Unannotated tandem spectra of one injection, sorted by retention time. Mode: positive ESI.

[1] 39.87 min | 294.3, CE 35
# mz|abundance
173.1|3
249.1|100
250.0|9

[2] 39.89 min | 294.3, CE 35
# mz|abundance
173.1|3
249.1|100
250.2|9

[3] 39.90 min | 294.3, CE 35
# mz|abundance
173.0|2
249.1|100
250.1|10

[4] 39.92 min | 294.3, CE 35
# mz|abundance
173.1|2
249.1|100
250.2|10

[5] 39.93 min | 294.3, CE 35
# mz|abundance
173.0|2
249.0|100
250.1|9

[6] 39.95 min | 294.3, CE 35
# mz|abundance
173.0|2
249.0|100
250.1|8

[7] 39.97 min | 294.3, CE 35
# mz|abundance
173.1|2
249.0|100
250.0|11

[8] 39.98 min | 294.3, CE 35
# mz|abundance
173.2|2
249.1|100
250.2|13

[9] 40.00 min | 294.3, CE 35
# mz|abundance
173.1|2
249.0|100
250.0|10

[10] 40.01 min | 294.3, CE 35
# mz|abundance
173.1|2
249.1|100
250.2|9

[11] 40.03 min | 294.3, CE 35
# mz|abundance
173.0|2
249.0|100
250.1|10

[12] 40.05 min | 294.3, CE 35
# mz|abundance
173.0|2
249.1|100
250.2|12

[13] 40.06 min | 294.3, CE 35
# mz|abundance
173.1|2
249.1|100
250.2|8

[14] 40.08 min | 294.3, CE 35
# mz|abundance
173.0|2
249.1|100
250.2|9

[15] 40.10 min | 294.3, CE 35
# mz|abundance
173.1|2
249.1|100
250.2|10

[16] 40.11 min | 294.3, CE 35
# mz|abundance
173.0|2
249.0|100
250.0|9

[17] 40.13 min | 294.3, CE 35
# mz|abundance
173.1|2
249.0|100
250.1|11

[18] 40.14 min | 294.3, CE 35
# mz|abundance
173.0|2
249.0|100
250.1|10

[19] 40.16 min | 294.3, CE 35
# mz|abundance
173.0|2
249.1|100
250.2|11

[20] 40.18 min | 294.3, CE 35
# mz|abundance
173.1|2
249.0|100
250.2|9

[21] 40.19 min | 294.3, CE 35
# mz|abundance
173.0|2
249.1|100
250.1|10

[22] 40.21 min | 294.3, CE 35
# mz|abundance
173.1|3
249.0|100
250.1|11

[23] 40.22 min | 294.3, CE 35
# mz|abundance
173.0|3
249.0|100
250.0|9

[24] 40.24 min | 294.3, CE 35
# mz|abundance
172.9|2
249.0|100
250.0|11

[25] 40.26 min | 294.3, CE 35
# mz|abundance
173.1|3
249.1|100
250.1|10

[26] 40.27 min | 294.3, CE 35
# mz|abundance
173.1|2
249.1|100
250.2|9

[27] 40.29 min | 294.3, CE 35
# mz|abundance
173.0|3
249.0|100
250.0|11

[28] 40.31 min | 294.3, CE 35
# mz|abundance
173.0|3
249.0|100
250.1|11

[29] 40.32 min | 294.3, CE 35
# mz|abundance
173.1|3
249.1|100
250.1|10

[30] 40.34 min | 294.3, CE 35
# mz|abundance
173.0|2
249.0|100
249.9|11

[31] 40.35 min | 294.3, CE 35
# mz|abundance
173.0|3
249.0|100
250.1|12

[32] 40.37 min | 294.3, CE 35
# mz|abundance
173.1|3
249.1|100
250.0|9

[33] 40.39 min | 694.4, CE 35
# mz|abundance
243.3|6
261.3|12
335.2|17
353.2|71
405.2|2
461.3|1
479.2|4
497.2|100
514.0|9
514.7|46
659.2|48
675.9|2
676.7|20

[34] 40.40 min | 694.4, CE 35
# mz|abundance
243.3|6
261.2|14
335.2|14
353.2|65
443.3|1
461.2|2
479.3|2
497.2|100
514.0|7
514.8|42
659.1|42
675.8|2
676.7|19

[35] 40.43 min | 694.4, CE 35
# mz|abundance
243.2|6
261.3|13
335.3|15
353.2|71
461.3|2
479.4|2
497.2|100
512.9|1
514.1|5
514.7|43
659.2|44
676.3|10
676.9|17

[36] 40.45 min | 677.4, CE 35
# mz|abundance
225.2|1
243.2|9
261.2|23
263.1|1
279.2|1
297.2|1
335.3|18
353.2|84
377.4|2
387.1|1
405.1|3
419.3|2
439.3|2
443.2|2
461.3|3
479.3|7
497.2|100
515.0|23
557.2|1
641.2|1
658.6|3
659.2|51

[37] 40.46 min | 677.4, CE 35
# mz|abundance
229.3|2
243.3|15
261.3|22
263.2|2
279.1|1
317.6|2
335.4|25
351.3|1
353.2|93
404.9|2
419.3|2
431.4|1
443.2|2
449.5|2
461.3|3
479.4|6
497.2|100
513.1|1
514.8|19
641.4|1
659.1|47

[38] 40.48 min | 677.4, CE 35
# mz|abundance
229.0|1
243.2|7
261.2|20
335.3|22
353.2|89
395.1|1
405.3|1
423.2|1
443.3|3
461.3|4
479.3|7
497.2|100
513.3|2
514.6|9
515.3|5
596.8|1
622.8|2
623.7|1
659.1|49

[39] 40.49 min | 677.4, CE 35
# mz|abundance
219.5|1
243.2|11
261.2|18
279.3|1
317.3|2
335.3|25
351.6|1
353.2|95
405.2|3
443.1|2
461.4|4
479.4|7
497.3|100
514.2|6
515.0|15
659.2|46

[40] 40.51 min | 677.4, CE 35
# mz|abundance
243.3|11
261.2|15
279.2|1
317.4|1
335.2|26
353.2|83
369.2|2
395.1|1
405.3|3
437.3|1
443.3|3
461.2|4
479.4|5
497.2|100
514.8|16
659.1|41

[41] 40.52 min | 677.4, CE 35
# mz|abundance
229.3|1
243.1|8
261.3|17
279.2|1
317.4|3
335.4|29
353.3|80
369.3|1
377.2|2
405.2|4
443.2|2
461.3|5
479.3|5
497.3|100
514.1|3
514.9|15
659.2|45

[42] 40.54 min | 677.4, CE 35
# mz|abundance
243.2|9
261.3|19
279.2|2
317.4|2
335.4|23
353.3|92
405.2|2
423.3|2
425.2|1
443.1|2
449.7|1
461.2|6
479.3|3
497.3|100
513.7|2
515.0|21
659.1|43

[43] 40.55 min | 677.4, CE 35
# mz|abundance
233.1|1
243.3|10
261.3|22
279.3|1
335.3|20
353.2|77
405.2|3
443.4|4
461.2|5
479.4|4
497.2|100
514.6|9
515.3|5
658.7|6
659.3|46

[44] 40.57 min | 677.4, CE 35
# mz|abundance
229.3|1
243.3|9
261.3|18
335.3|21
353.2|87
395.2|1
405.3|2
419.3|2
443.2|4
461.3|5
479.2|5
497.2|100
513.5|1
514.5|11
515.2|6
659.3|45

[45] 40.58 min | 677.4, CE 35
# mz|abundance
229.2|1
243.2|10
261.3|20
335.4|24
353.2|84
405.2|2
419.3|1
461.0|3
479.3|7
497.3|100
513.5|1
514.6|11
515.2|12
659.1|43

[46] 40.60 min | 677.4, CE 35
# mz|abundance
229.2|2
243.3|11
261.3|16
279.3|1
317.6|1
335.3|19
353.3|85
405.3|3
419.4|2
443.4|4
461.4|3
479.2|6
497.3|100
513.3|2
514.8|18
659.1|43

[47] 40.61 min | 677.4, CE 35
# mz|abundance
201.0|1
243.2|8
260.6|2
261.3|23
263.3|2
279.2|1
317.3|3
335.3|25
351.2|1
353.2|95
405.1|2
443.3|3
461.2|4
479.2|5
497.2|100
497.9|1
513.7|2
514.7|15
515.4|3
659.2|51

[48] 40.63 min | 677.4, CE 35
# mz|abundance
243.2|12
261.2|17
335.4|23
351.3|1
353.1|82
405.3|1
419.3|1
443.5|2
461.4|3
479.3|6
497.3|100
513.5|2
514.8|21
567.3|1
659.2|51

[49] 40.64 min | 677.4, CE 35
# mz|abundance
243.2|12
261.2|21
291.3|1
317.5|4
335.3|21
353.3|81
405.2|3
419.3|2
423.5|1
443.2|1
461.2|3
479.2|8
497.3|100
513.8|2
514.8|16
567.2|1
659.2|49

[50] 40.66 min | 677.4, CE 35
# mz|abundance
243.2|10
261.3|18
335.4|19
353.2|86
405.1|2
419.4|2
443.4|2
461.3|4
479.2|4
497.1|100
514.8|20
659.1|54

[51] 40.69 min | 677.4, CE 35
# mz|abundance
229.4|2
243.3|10
261.2|16
317.3|1
335.3|20
351.3|1
353.2|82
369.2|1
405.1|2
437.5|1
443.3|4
461.3|5
479.1|4
497.3|100
514.7|26
515.6|1
641.3|1
657.2|1
659.1|47

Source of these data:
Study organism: Arabidopsis thaliana
MS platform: LTQ-FT (Thermo Fisher Scientific)
Sample: organism: Arabidopsis thaliana; ecotype: T87; tissue: culture cell
Title: Arabidopsis thaliana T87 culture cell metabolite analysis
Repository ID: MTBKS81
